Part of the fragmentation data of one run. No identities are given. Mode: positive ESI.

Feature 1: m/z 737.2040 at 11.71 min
{"x": [117.097,175.137,375.237,380.248,389.253,402.262,409.270,431.282,433.280,438.290,447.294,460.304,467.309,489.323,496.333,505.337,518.344,525.350,621.418,665.444,679.462,723.485], "height": [955,684,651,669,688,937,804,995,762,925,910,966,930,1000,930,681,937,802,802,656,738,777]}

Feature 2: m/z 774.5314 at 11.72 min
{"x": [117.097,389.253,409.269,419.266,424.273,438.289,447.294,453.295,467.314,482.320,496.333,511.338,540.356,563.379,709.470,725.498,725.834,726.169,726.504,737.502,767.518,774.534], "height": [38,34,45,36,51,46,48,56,39,55,37,44,40,32,37,81,126,74,36,36,49,1000]}

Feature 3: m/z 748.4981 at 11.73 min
{"x": [725.500,725.835,726.171,726.505,726.841,744.844,745.179,745.513,745.848], "height": [902,1000,698,343,170,169,186,115,57]}

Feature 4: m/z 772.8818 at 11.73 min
{"x": [117.098,175.139,361.223,389.254,438.291,447.298,453.295,467.316,482.317,496.334,505.335,511.339,540.362,598.401,709.475,725.502,725.834,726.169,726.504,737.503,769.523,769.860], "height": [526,389,322,333,377,335,364,394,377,312,424,444,301,298,337,887,1000,592,363,354,334,343]}

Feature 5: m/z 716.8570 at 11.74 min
{"x": [117.098,175.138,233.178,380.251,389.253,409.271,438.292,438.793,447.297,467.312,496.333,505.337,525.354,554.377,563.376,583.398,621.419,679.464,714.481,714.730,714.982,715.230], "height": [394,249,212,281,270,367,386,163,386,328,295,287,203,181,233,169,252,248,478,1000,814,432]}

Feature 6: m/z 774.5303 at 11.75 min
{"x": [117.097,157.128,175.138,409.268,424.276,438.289,447.292,453.296,467.310,482.318,482.817,496.332,505.335,511.336,525.350,540.356,725.502,725.835,726.170,737.501,767.511,774.531], "height": [49,31,44,37,43,43,37,45,42,53,33,39,32,44,30,31,77,97,59,38,31,1000]}

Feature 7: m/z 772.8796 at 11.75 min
{"x": [117.096,175.137,409.272,419.264,424.276,438.290,447.292,453.295,467.311,482.317,496.332,505.333,511.336,540.359,563.378,679.459,725.501,725.835,726.169,737.500,767.510,769.523], "height": [536,371,363,304,464,311,325,417,363,386,305,303,330,367,307,303,726,1000,628,348,334,350]}

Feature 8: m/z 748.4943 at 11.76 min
{"x": [725.499,725.833,726.166,726.502,726.839,727.171,744.842,745.180,745.514,745.848,746.172], "height": [915,1000,700,408,148,65,227,276,164,85,48]}

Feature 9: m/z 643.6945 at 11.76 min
{"x": [367.219,380.248,409.270,431.286,438.289,438.791,447.293,467.309,482.320,496.328,496.834,505.335,518.360,525.349,547.356,554.372,609.390,640.411,640.918,641.420,641.679,641.908], "height": [238,286,485,324,358,293,313,265,272,461,313,289,387,272,265,391,290,1000,611,878,388,282]}

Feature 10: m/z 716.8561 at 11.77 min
{"x": [117.097,157.127,175.138,233.179,380.247,389.253,409.269,438.292,447.294,467.312,467.818,496.332,496.834,505.336,525.352,563.376,621.422,679.457,714.477,714.727,714.979,715.229], "height": [371,175,220,159,261,251,330,354,415,291,177,318,158,264,258,192,300,255,628,1000,938,438]}

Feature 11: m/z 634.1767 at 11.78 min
{"x": [87.053,158.968,226.955,380.250,403.250,431.279,447.291,453.293,467.309,496.325,504.328,511.332,518.336,525.346,525.851,563.375,630.682,630.916,631.175,631.399,632.402,634.175], "height": [29,53,209,41,26,25,34,32,36,34,26,45,32,39,25,25,43,53,56,76,60,1000]}

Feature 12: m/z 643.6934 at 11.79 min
{"x": [117.097,363.198,373.245,402.260,409.267,438.286,447.292,467.313,467.812,483.313,489.325,496.325,518.337,525.352,541.347,555.357,570.874,621.415,628.405,640.404,640.909,641.421], "height": [336,277,275,385,298,350,440,351,294,285,285,300,316,493,319,337,271,355,275,758,1000,575]}

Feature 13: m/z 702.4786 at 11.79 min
{"x": [115.081,117.096,157.126,175.138,226.953,389.247,409.268,438.788,467.311,475.306,496.326,497.325,525.350,554.871,583.390,679.454,698.945,699.458,699.960,700.216,700.469,702.477], "height": [600,749,480,717,918,397,503,387,615,413,714,372,362,352,356,359,464,597,1000,498,572,393]}

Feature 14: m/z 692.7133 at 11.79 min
{"x": [117.096,175.138,371.242,409.268,438.285,439.276,447.293,482.310,496.333,497.319,505.327,512.329,525.343,526.341,533.347,562.364,606.394,678.445,689.209,689.460,689.710,692.712], "height": [109,69,45,57,49,47,51,59,46,49,56,48,53,58,46,49,46,56,147,180,103,1000]}

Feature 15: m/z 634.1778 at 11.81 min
{"x": [90.982,158.967,175.136,226.955,388.242,403.248,409.267,431.280,439.284,446.289,461.295,467.812,468.302,519.333,525.347,525.845,548.364,583.393,591.401,631.397,632.411,634.175], "height": [29,65,38,141,24,24,40,29,26,22,28,25,30,24,26,25,32,30,24,63,31,1000]}

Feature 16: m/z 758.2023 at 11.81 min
{"x": [117.098,175.139,373.237,389.251,402.260,431.280,447.296,460.305,467.312,489.323,496.329,518.340,525.353,563.374,679.455,737.503,740.171,740.507,754.847,755.181,755.519,756.500], "height": [444,382,402,351,414,431,411,431,333,381,323,333,325,350,316,322,549,545,782,1000,663,431]}

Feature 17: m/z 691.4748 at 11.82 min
{"x": [115.082,117.095,157.126,409.266,431.279,432.270,438.289,482.312,496.330,497.331,505.326,533.348,554.372,555.367,621.420,656.440,678.205,688.958,689.207,689.454,689.712,691.467], "height": [192,354,301,209,239,207,250,197,277,195,273,239,271,270,308,209,206,490,855,1000,304,342]}

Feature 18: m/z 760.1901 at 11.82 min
{"x": [117.097,380.246,402.260,431.283,438.291,460.304,467.310,489.323,489.825,496.330,496.830,505.333,518.340,547.366,554.374,563.372,679.464,737.498,740.174,740.509,740.846,760.189], "height": [70,62,61,65,59,76,69,85,47,69,44,44,50,63,45,51,47,55,77,92,54,1000]}

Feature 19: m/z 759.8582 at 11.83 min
{"x": [117.097,175.138,402.264,409.271,431.278,433.277,438.290,447.296,460.300,467.311,489.325,496.330,505.333,518.340,525.353,547.364,576.386,679.464,723.489,737.503,740.170,759.856], "height": [50,35,38,51,56,36,44,39,42,40,52,48,34,39,34,48,34,33,38,47,35,1000]}

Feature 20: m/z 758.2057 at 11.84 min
{"x": [117.096,175.137,380.249,389.253,409.268,431.283,433.280,438.290,460.301,467.308,489.322,496.333,505.336,518.346,525.353,547.362,621.420,740.508,754.847,755.184,755.518,756.500], "height": [748,718,499,523,707,763,569,743,801,767,764,494,578,625,523,564,537,600,858,1000,763,508]}

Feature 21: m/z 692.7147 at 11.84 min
{"x": [99.087,117.097,175.138,388.246,409.268,438.293,447.286,467.303,496.326,504.331,505.321,511.334,525.348,533.351,577.374,583.399,612.409,613.413,689.207,689.456,689.715,692.713], "height": [61,67,55,58,52,55,76,50,70,49,54,53,51,49,60,49,54,56,90,108,60,1000]}

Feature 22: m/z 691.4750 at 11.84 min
{"x": [87.051,115.083,117.096,133.092,175.137,389.250,409.270,409.766,439.280,447.289,468.304,497.326,525.347,533.348,555.369,576.375,670.950,688.956,689.210,689.451,689.716,691.471], "height": [278,237,356,302,263,326,242,237,246,431,272,275,359,245,284,270,250,408,753,1000,433,503]}

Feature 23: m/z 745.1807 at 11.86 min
{"x": [380.246,389.253,409.270,438.291,438.792,447.293,467.312,467.811,496.333,496.835,505.338,525.353,554.370,563.379,621.421,679.461,725.499,725.833,726.168,726.504,737.504,745.180], "height": [62,56,74,114,49,76,98,60,72,56,50,76,57,46,54,57,323,333,197,72,65,1000]}

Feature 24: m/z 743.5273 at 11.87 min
{"x": [117.097,389.255,409.270,438.291,447.293,467.309,496.331,505.335,525.351,563.377,621.418,679.457,725.500,725.833,726.168,737.502,740.174,740.241,740.508,740.844,741.178,741.511], "height": [132,107,148,150,115,135,159,122,98,117,101,151,321,332,165,133,713,102,1000,641,348,158]}

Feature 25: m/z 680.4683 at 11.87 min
{"x": [117.096,133.093,388.245,410.262,417.266,447.290,463.287,475.307,504.328,511.337,526.347,562.877,584.382,677.408,677.455,677.706,677.946,678.203,678.446,678.707,678.960,680.465], "height": [294,193,222,220,239,218,191,209,278,194,216,248,222,996,442,213,609,1000,882,573,312,385]}

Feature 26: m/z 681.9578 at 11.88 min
{"x": [117.097,395.254,409.271,410.262,417.270,439.281,460.303,468.301,475.305,482.309,496.335,504.325,511.335,540.356,555.363,620.412,621.411,678.452,678.703,679.422,679.451,681.957], "height": [60,47,49,62,59,49,49,64,51,72,46,55,49,51,48,46,51,148,63,48,61,1000]}

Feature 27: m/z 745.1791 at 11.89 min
{"x": [117.097,380.248,389.254,409.270,438.289,438.791,447.295,467.312,467.814,496.331,505.334,525.354,554.373,563.378,621.420,679.460,725.499,725.834,726.169,726.504,737.502,745.182], "height": [52,45,58,81,101,41,61,84,42,73,56,56,43,44,47,61,147,133,84,46,63,1000]}

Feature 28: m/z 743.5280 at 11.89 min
{"x": [117.097,380.251,389.252,409.269,438.290,447.294,467.310,467.812,496.332,505.337,525.356,563.378,621.420,679.462,725.498,725.829,726.169,737.500,740.173,740.507,740.842,741.180], "height": [227,154,178,277,285,245,389,161,231,226,189,200,270,257,416,392,197,228,598,1000,646,354]}

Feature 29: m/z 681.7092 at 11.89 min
{"x": [115.081,117.097,388.248,431.279,432.271,438.291,446.287,453.298,475.311,475.812,483.309,504.330,533.351,541.348,555.373,562.371,653.411,678.208,678.458,678.711,679.453,681.708], "height": [37,39,43,34,37,32,40,33,61,33,35,44,36,35,34,35,39,70,76,55,59,1000]}

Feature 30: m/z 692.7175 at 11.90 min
{"x": [99.087,117.098,175.138,233.177,409.268,438.290,447.295,460.296,467.310,496.326,525.347,547.363,555.369,563.361,583.394,584.387,612.416,679.453,681.448,689.208,689.448,692.716], "height": [46,67,57,47,43,89,43,47,73,55,60,47,43,44,52,48,42,49,45,45,73,1000]}

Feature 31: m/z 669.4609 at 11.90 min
{"x": [226.957,417.268,432.272,446.286,453.795,526.345,540.358,555.365,584.891,656.190,656.444,665.955,666.208,666.462,666.706,666.950,667.106,667.197,667.448,667.697,667.789,667.951], "height": [236,159,116,153,168,131,109,144,116,117,134,296,565,538,269,918,147,1000,904,497,117,190]}

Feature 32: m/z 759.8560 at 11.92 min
{"x": [117.097,175.138,389.252,402.262,409.271,431.282,438.289,447.294,460.302,467.312,489.323,496.332,505.335,518.345,525.351,547.368,576.388,621.418,679.462,723.490,737.503,759.857], "height": [37,28,34,30,39,34,44,29,57,41,43,39,36,39,31,34,28,27,35,29,33,1000]}

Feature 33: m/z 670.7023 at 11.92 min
{"x": [175.137,366.234,380.247,410.260,417.266,431.283,475.311,482.316,504.329,525.353,526.353,533.350,533.857,540.359,562.372,656.438,667.198,667.446,667.697,667.788,667.961,670.701], "height": [25,32,32,28,34,27,27,36,39,28,34,31,28,32,41,45,130,162,94,32,43,1000]}

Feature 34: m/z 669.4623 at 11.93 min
{"x": [87.052,226.957,446.285,468.299,475.305,496.340,526.347,533.344,548.348,555.362,569.382,620.410,656.434,665.956,666.206,666.457,666.705,666.951,667.197,667.444,667.697,667.794], "height": [129,362,141,128,116,120,133,128,148,119,137,123,142,532,513,634,367,788,1000,768,453,137]}

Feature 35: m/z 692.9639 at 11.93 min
{"x": [99.087,117.098,175.138,226.956,380.251,389.249,409.271,438.289,447.293,467.312,468.307,496.333,518.349,525.352,525.856,554.372,554.873,563.374,583.394,679.450,681.443,692.965], "height": [54,82,62,59,49,59,89,72,64,68,56,71,67,84,60,70,74,54,56,49,61,1000]}

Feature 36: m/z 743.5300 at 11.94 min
{"x": [117.097,175.138,380.249,389.254,409.272,438.290,438.791,447.295,467.312,496.331,496.833,505.337,525.353,525.855,554.374,563.378,583.396,621.420,679.463,737.503,740.245,740.502], "height": [531,524,621,721,844,983,520,976,1000,825,504,722,799,426,659,615,442,603,870,935,416,947]}

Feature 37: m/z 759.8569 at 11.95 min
{"x": [117.097,380.248,389.254,402.261,409.268,431.281,438.290,447.292,460.303,467.313,489.321,491.322,496.332,496.831,518.343,525.353,547.368,576.387,621.420,679.462,737.499,759.857], "height": [38,31,28,35,38,43,46,31,41,42,41,25,36,26,30,35,29,27,26,28,25,1000]}

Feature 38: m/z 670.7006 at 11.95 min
{"x": [381.244,388.246,395.255,409.265,438.288,446.286,468.304,490.315,504.330,511.337,533.350,540.358,541.356,554.372,562.868,577.384,621.422,642.430,667.199,667.446,667.699,670.702], "height": [29,30,31,29,29,42,28,34,35,47,32,38,33,28,28,29,28,32,79,76,53,1000]}

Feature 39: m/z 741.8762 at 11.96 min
{"x": [117.097,175.139,380.248,389.253,409.269,438.290,438.793,447.296,467.311,467.813,496.332,496.834,505.336,525.354,525.854,554.375,563.378,621.421,679.462,737.504,740.174,740.244], "height": [463,386,514,589,723,913,458,785,1000,469,844,333,702,663,335,386,483,610,615,739,359,439]}

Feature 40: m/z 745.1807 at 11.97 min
{"x": [117.097,380.249,389.253,409.269,409.771,438.291,438.792,447.294,467.310,467.813,496.332,496.833,505.337,525.352,525.855,554.372,563.377,583.393,621.419,679.461,737.503,745.181], "height": [38,46,47,73,31,82,36,63,83,37,72,37,49,60,33,48,48,30,49,59,66,1000]}

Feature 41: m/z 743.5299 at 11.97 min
{"x": [117.097,175.138,380.249,389.254,409.270,438.291,438.793,447.295,467.310,467.812,496.332,496.833,505.336,525.354,525.854,554.373,563.379,583.396,621.420,679.458,737.504,740.504], "height": [602,435,556,620,805,1000,507,750,965,371,799,351,614,671,403,497,631,353,703,770,776,565]}

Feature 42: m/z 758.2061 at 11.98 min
{"x": [117.097,175.138,380.249,402.263,409.270,431.282,433.280,438.290,447.295,460.303,467.309,489.323,496.330,505.335,518.347,525.352,547.362,621.418,665.444,679.459,723.490,737.502], "height": [1000,616,533,694,660,985,564,785,710,760,817,656,748,614,794,559,650,561,516,645,626,836]}

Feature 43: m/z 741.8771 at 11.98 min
{"x": [117.097,175.138,186.128,380.249,389.253,409.270,409.771,438.291,438.792,447.294,467.311,467.814,496.332,496.834,505.337,525.353,554.374,563.377,621.417,679.458,737.502,740.245], "height": [416,354,358,506,542,877,381,1000,488,685,993,475,862,422,655,729,596,574,551,670,769,357]}

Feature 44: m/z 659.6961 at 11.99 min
{"x": [175.139,405.246,410.264,417.771,482.321,489.329,511.340,511.839,518.346,540.362,540.862,554.380,562.370,623.402,645.179,651.437,656.191,656.442,656.695,656.944,657.432,659.697], "height": [27,28,32,28,56,39,51,31,33,28,29,32,40,33,33,28,152,183,110,40,36,1000]}

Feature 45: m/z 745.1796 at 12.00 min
{"x": [117.097,380.247,389.252,409.270,438.289,438.791,447.294,467.310,467.811,496.331,496.831,505.335,525.352,525.853,554.373,554.875,563.375,583.394,621.417,679.459,737.502,745.180], "height": [33,44,48,68,78,37,65,81,49,74,46,54,58,33,48,31,45,36,49,55,69,1000]}

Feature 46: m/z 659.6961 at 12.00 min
{"x": [380.250,395.248,417.268,424.274,431.278,447.296,482.316,496.328,504.323,511.334,526.342,533.344,540.356,555.365,569.378,598.398,656.188,656.436,656.688,656.939,657.432,659.694], "height": [31,40,32,40,31,36,48,34,39,37,29,39,35,29,42,39,91,133,55,42,40,1000]}

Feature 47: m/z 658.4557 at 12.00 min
{"x": [389.255,410.264,424.274,438.296,446.288,453.301,467.307,468.302,477.303,482.317,496.833,497.320,526.348,540.359,541.348,562.362,655.441,655.935,656.191,656.438,656.689,656.939], "height": [153,160,169,233,156,152,337,223,192,171,162,186,159,147,152,170,169,582,865,1000,331,339]}

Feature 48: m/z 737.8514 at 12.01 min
{"x": [99.087,117.097,157.128,175.138,186.129,233.178,380.249,389.252,409.269,438.289,447.295,467.312,467.812,496.331,496.831,505.335,525.351,554.373,563.378,583.393,621.417,679.457], "height": [437,775,394,732,406,451,790,788,796,959,963,981,409,1000,330,879,641,637,724,428,770,873]}

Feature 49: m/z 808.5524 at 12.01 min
{"x": [99.086,117.096,175.136,388.244,417.267,438.290,446.291,467.311,475.307,496.330,505.335,525.351,533.349,562.367,591.391,744.838,745.175,759.520,759.857,760.196,795.541,808.553], "height": [29,37,34,29,27,37,31,55,31,46,39,27,38,33,28,30,31,40,57,30,31,1000]}

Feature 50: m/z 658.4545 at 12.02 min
{"x": [117.097,175.138,388.246,417.268,424.271,431.277,438.291,446.291,453.300,467.311,482.312,497.322,511.344,518.346,526.344,555.364,598.402,655.939,656.188,656.438,656.697,656.939], "height": [233,197,246,281,174,186,234,211,192,196,194,224,200,186,253,182,259,418,890,1000,239,358]}

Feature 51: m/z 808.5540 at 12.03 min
{"x": [99.087,117.096,157.127,175.137,417.271,438.291,446.285,447.294,467.312,475.306,496.335,504.326,525.351,533.346,591.391,620.411,737.505,753.497,759.522,759.858,760.189,808.553], "height": [44,50,32,39,36,47,40,42,61,40,45,42,32,53,31,32,34,34,49,45,34,1000]}

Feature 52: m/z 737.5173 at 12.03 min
{"x": [99.087,117.098,157.127,175.138,186.129,233.179,380.249,389.255,409.266,438.290,438.793,447.294,467.310,496.330,505.334,525.354,554.374,563.376,612.413,621.416,679.457,735.450], "height": [365,815,319,620,476,462,316,591,570,740,352,1000,847,676,842,489,449,668,308,784,713,393]}

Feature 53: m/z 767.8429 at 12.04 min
{"x": [226.955,744.846,745.179,745.513,745.849,746.182,746.519,764.188,764.525,764.859,765.193,765.521], "height": [66,903,1000,664,386,152,53,149,126,96,42,57]}

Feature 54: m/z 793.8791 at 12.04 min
{"x": [117.097,395.252,419.262,424.274,438.293,447.295,453.294,467.312,482.314,496.331,511.337,540.357,563.377,569.377,598.398,744.846,745.177,745.514,745.850,767.511,774.195,793.878], "height": [63,44,43,46,44,41,62,50,52,61,55,52,45,46,43,139,175,96,65,46,38,1000]}

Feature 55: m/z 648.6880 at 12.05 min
{"x": [395.254,402.260,417.264,424.279,438.291,446.288,453.294,467.310,482.310,496.331,511.335,518.354,584.372,605.416,612.407,634.422,645.184,645.425,645.680,645.942,646.426,648.687], "height": [62,46,54,50,43,58,39,47,51,47,43,74,43,45,47,52,167,212,117,55,155,1000]}

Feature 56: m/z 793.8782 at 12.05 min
{"x": [115.081,117.096,175.138,395.255,409.266,419.265,438.286,453.294,467.311,482.317,482.819,496.329,511.333,540.358,569.380,621.417,651.431,737.501,744.844,745.177,745.516,793.878], "height": [36,56,37,37,33,36,51,56,59,51,34,50,57,41,40,34,33,33,144,184,104,1000]}

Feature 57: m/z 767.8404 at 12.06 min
{"x": [226.955,744.845,745.180,745.515,745.849,746.179,746.515,764.185,764.522,764.858,765.189,765.524], "height": [51,812,1000,663,302,170,45,157,157,142,61,65]}

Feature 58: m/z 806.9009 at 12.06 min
{"x": [117.097,157.127,175.137,233.180,388.245,409.270,417.266,446.288,447.295,463.292,467.311,467.810,475.311,496.329,504.325,505.331,525.346,533.350,679.455,759.854,760.187,795.541], "height": [955,677,799,482,490,553,589,528,799,553,1000,470,643,868,792,835,637,533,569,841,521,537]}

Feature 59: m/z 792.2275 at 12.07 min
{"x": [117.097,175.139,409.270,424.275,438.291,447.292,453.292,467.312,482.315,496.331,505.336,511.334,525.347,540.354,569.375,679.459,737.506,744.842,745.176,745.518,788.868,789.208], "height": [531,400,301,435,413,335,355,376,338,544,306,368,316,294,266,376,289,802,1000,826,355,477]}

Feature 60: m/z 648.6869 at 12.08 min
{"x": [89.067,175.139,380.249,424.272,438.286,446.286,453.293,460.306,467.309,475.301,482.309,482.815,496.327,540.359,634.429,635.426,645.182,645.439,645.683,646.431,646.932,648.686], "height": [41,37,29,29,31,29,45,31,41,33,43,34,43,32,41,31,98,82,50,59,40,1000]}

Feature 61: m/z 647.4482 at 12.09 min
{"x": [117.098,373.236,395.255,409.271,424.773,438.292,453.795,467.315,490.316,496.331,504.328,505.334,518.352,525.349,525.855,540.359,554.377,644.930,645.182,645.436,645.685,645.932], "height": [150,140,141,134,132,167,141,125,128,176,153,129,150,305,132,150,210,546,1000,545,250,197]}

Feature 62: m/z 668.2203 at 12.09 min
{"x": [117.096,226.954,389.246,409.264,410.268,438.291,447.290,460.301,467.310,496.328,525.346,554.372,563.367,583.394,583.893,612.410,621.410,648.939,665.958,666.208,666.452,666.709], "height": [272,630,278,289,257,317,332,231,583,336,424,424,274,370,231,303,302,292,430,1000,634,315]}

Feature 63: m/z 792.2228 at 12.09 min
{"x": [117.096,157.128,175.138,395.253,409.270,424.273,438.287,447.292,453.294,467.312,482.316,496.330,496.834,511.335,540.356,679.461,709.468,737.502,744.844,745.178,745.513,745.849], "height": [517,389,512,347,391,484,480,343,531,505,500,415,332,440,445,355,328,354,707,1000,552,417]}

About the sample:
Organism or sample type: Mus musculus
Acquired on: impact
Time: day 7 post-infection
Method: LC-MS C18 positive ESI, maXis Impact
Latitude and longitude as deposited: 32.84 N, 117.26 W
Treatment: uninfected control
Extract: 50% methanol
Material: feces
Health: healthy
Infection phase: post
Repository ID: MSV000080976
